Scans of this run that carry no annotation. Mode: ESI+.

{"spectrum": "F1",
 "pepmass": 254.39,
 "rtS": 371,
 "moz": [72.15, 85.04, 87.13, 90.14, 91.12, 96.08, 103.07, 107.39, 110.67, 113.18, 123.14, 126.11, 128.82, 129.49, 133.20, 144.14, 152.38, 173.55, 177.27, 189.62, 198.28, 213.32, 254.39],
 "RelativeIntensity": [6, 74, 5, 5, 7, 5, 10, 5, 5, 6, 5, 27, 5, 6, 6, 28, 6, 10, 6, 6, 100, 5, 62]}

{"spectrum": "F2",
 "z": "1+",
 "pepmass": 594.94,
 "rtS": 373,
 "moz": [77.08, 95.11, 117.21, 118.15, 121.15, 133.22, 145.21, 147.19, 165.22, 173.54, 189.28, 191.26, 235.33, 279.40, 297.43, 541.84, 542.84, 594.94],
 "RelativeIntensity": [12, 24, 3, 11, 10, 4, 28, 100, 9, 19, 12, 30, 14, 4, 3, 30, 11, 10]}

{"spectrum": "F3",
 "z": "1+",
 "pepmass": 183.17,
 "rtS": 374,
 "moz": [51.99, 57.00, 59.99, 64.14, 73.01, 74.44, 81.15, 91.04, 91.06, 92.29, 93.16, 95.18, 99.14, 105.17, 114.08, 119.09, 123.20, 132.10, 137.23, 142.12, 151.23, 155.14, 160.13, 165.25, 173.54, 173.55, 183.28, 183.37],
 "RelativeIntensity": [5, 14, 12, 7, 26, 6, 9, 11, 6, 7, 7, 13, 6, 6, 100, 57, 22, 44, 7, 32, 7, 23, 13, 9, 13, 10, 7, 19]}

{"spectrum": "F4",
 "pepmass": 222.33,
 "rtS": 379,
 "moz": [58.12, 59.13, 60.14, 91.14, 104.86, 105.82, 107.16, 112.08, 113.08, 118.16, 119.17, 130.11, 135.18, 140.06, 141.10, 158.13, 158.30, 163.20, 170.28, 173.54, 178.30, 178.54, 206.48, 222.33, 222.37, 222.41],
 "RelativeIntensity": [53, 9, 4, 29, 3, 3, 8, 14, 6, 12, 48, 9, 34, 4, 3, 12, 3, 23, 4, 12, 42, 3, 3, 100, 5, 7]}

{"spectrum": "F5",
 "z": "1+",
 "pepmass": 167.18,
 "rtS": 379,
 "moz": [57.02, 85.04, 103.07, 121.10, 126.11, 144.14],
 "RelativeIntensity": [10, 100, 24, 9, 14, 9]}

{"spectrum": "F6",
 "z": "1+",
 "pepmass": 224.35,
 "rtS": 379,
 "moz": [57.00, 58.12, 60.14, 73.01, 77.12, 79.13, 91.04, 91.14, 93.16, 95.14, 98.07, 114.08, 119.17, 121.18, 132.11, 138.10, 142.10, 155.14, 156.13, 160.13, 165.22, 183.17, 224.35],
 "RelativeIntensity": [4, 13, 8, 3, 2, 17, 3, 10, 60, 5, 6, 52, 5, 24, 9, 2, 30, 3, 2, 11, 39, 2, 100]}

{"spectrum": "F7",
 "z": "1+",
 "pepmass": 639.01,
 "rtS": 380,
 "moz": [77.08, 89.15, 95.11, 118.15, 121.15, 145.21, 147.19, 148.19, 165.22, 173.54, 173.55, 189.28, 191.26, 235.33, 323.47, 543.82, 585.91, 586.91, 639.01],
 "RelativeIntensity": [14, 4, 32, 11, 8, 25, 100, 4, 8, 7, 3, 11, 32, 14, 3, 3, 25, 10, 15]}

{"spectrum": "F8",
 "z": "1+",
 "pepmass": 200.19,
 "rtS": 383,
 "moz": [55.99, 60.74, 73.01, 74.02, 74.17, 90.03, 91.04, 97.06, 108.06, 114.08, 115.09, 118.08, 126.09, 129.08, 136.08, 138.12, 149.12, 154.11, 159.12, 166.14, 173.54, 177.15, 200.19, 200.31, 200.34],
 "RelativeIntensity": [51, 3, 6, 4, 3, 3, 6, 7, 3, 3, 100, 5, 4, 6, 26, 34, 4, 15, 28, 3, 8, 16, 4, 4, 9]}

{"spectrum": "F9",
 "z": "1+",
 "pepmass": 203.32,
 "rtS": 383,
 "moz": [53.59, 55.11, 64.96, 70.77, 70.91, 76.10, 83.17, 85.04, 85.92, 107.25, 121.16, 134.21, 146.85, 173.54, 178.58, 178.80, 180.17, 195.31, 199.22, 203.32],
 "RelativeIntensity": [5, 20, 5, 7, 5, 11, 20, 14, 6, 6, 100, 6, 8, 12, 6, 6, 8, 6, 6, 91]}

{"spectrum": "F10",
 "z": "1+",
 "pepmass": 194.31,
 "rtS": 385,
 "moz": [58.12, 71.01, 71.03, 102.12, 107.11, 107.16, 110.07, 112.08, 120.15, 130.11, 130.15, 135.18, 148.17, 153.18, 171.21, 173.54, 178.16, 194.31],
 "RelativeIntensity": [22, 3, 3, 4, 4, 15, 5, 8, 3, 3, 22, 89, 4, 10, 3, 10, 3, 100]}

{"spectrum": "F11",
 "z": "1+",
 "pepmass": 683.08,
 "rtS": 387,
 "moz": [89.15, 95.11, 118.15, 121.15, 145.21, 147.19, 148.19, 165.22, 173.54, 173.55, 189.28, 191.26, 235.33, 629.98, 630.98, 683.08],
 "RelativeIntensity": [5, 23, 8, 11, 22, 100, 4, 5, 19, 6, 9, 36, 12, 21, 9, 13]}

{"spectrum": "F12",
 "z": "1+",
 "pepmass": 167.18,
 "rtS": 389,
 "moz": [57.02, 85.04, 103.07, 121.10, 126.11, 144.14, 167.18, 167.27],
 "RelativeIntensity": [10, 100, 16, 9, 9, 9, 3, 3]}

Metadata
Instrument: Orbitrap ID-X
Preparation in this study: Solid-phase extraction (PPL) of marine DOM and algal extracts; LC-MS/MS on Orbitrap ID-X, positive mode, data-dependent MS2.
Run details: run type: pooled QC; method: Orbitrap ID-X, positive mode, MS2
Title: DOM Interlab-LCMS 2021 - lab13
Accession: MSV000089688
